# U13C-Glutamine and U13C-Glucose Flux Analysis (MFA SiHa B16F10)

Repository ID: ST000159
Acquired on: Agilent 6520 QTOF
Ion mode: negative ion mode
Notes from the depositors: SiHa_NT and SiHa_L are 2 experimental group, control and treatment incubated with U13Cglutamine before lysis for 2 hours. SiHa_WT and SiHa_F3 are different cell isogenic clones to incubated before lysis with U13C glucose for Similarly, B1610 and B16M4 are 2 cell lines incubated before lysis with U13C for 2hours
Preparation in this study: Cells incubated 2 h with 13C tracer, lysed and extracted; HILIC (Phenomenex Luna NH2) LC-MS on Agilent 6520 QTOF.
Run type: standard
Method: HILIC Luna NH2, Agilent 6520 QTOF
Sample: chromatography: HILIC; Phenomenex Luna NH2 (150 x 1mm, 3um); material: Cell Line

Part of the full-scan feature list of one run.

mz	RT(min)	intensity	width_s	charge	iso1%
471.466	29.83	3.1e3	25	1	36
945.281	29.85	1.3e5	21	1	20
881.261	29.85	8.5e3	22	-	-
901.275	29.85	7.0e3	21	1	23
927.282	29.87	4.3e3	23	1	25
193.123	29.87	2.5e3	30	-	-
136.020	29.88	9.8e3	30	-	-
271.184	29.88	3.9e3	30	-	-
119.078	29.95	4.5e3	18	-	-
377.320	29.95	3.3e3	6	-	-
131.040	29.98	1.7e4	22	-	-
195.059	30.02	5.9e3	23	1	7
806.277	30.02	4.5e3	17	-	-
966.349	30.03	5.7e4	17	1	22
257.165	30.03	3.2e3	14	-	-
175.106	30.05	7.9e3	30	-	-
247.130	30.08	5.2e3	30	-	-
956.315	30.12	4.1e3	17	-	-
209.010	30.12	2.5e3	14	-	-
249.124	30.15	3.1e3	29	-	-
996.306	30.18	1.1e4	11	-	-
265.149	30.25	8.0e3	10	-	-
130.993	30.30	1.3e4	11	-	-
950.958	30.30	3.6e3	6	1	24
232.926	30.30	2.7e3	26	-	-
994.941	30.32	6.5e4	10	-	-
930.946	30.32	4.0e3	20	-	-
377.273	30.32	3.2e3	10	-	-
976.947	30.33	3.1e3	6	-	-
248.974	30.38	3.1e4	20	-	-
135.972	30.38	1.0e4	80	-	-
239.062	30.38	2.7e3	10	-	-
257.075	30.45	2.5e3	5	-	-
112.987	30.47	2.7e3	16	-	-
471.297	30.53	3.0e3	175	-	-
232.924	30.57	2.6e3	28	-	-
369.047	30.82	2.9e3	17	-	-
1044.937	30.93	1.6e4	30	1	23
239.060	30.95	2.8e3	94	-	-
968.007	30.97	2.9e3	47	1	18
257.074	31.27	3.9e3	93	-	-
232.925	31.27	2.5e3	58	-	-
465.303	31.48	3.4e3	32	-	-
144.992	31.67	6.8e3	53	-	-
375.021	31.67	2.7e3	13	1	21
249.037	31.92	3.1e3	74	-	-
248.973	32.17	2.8e5	14	1	3
271.084	32.40	2.8e3	6	-	-
112.986	32.48	3.0e3	45	-	-
135.971	32.55	2.7e4	17	1	4
213.016	32.88	3.1e3	17	-	-
249.032	32.88	2.7e3	25	-	-
249.037	32.95	2.9e3	109	-	-
139.007	33.03	4.6e3	41	-	-
208.935	33.07	3.2e3	139	-	-
199.007	33.55	7.6e3	16	1	14
219.984	33.78	5.0e3	29	1	10
119.976	34.15	1.3e4	37	-	-
219.984	34.57	2.5e4	18	1	10
213.964	34.67	5.0e3	18	1	12
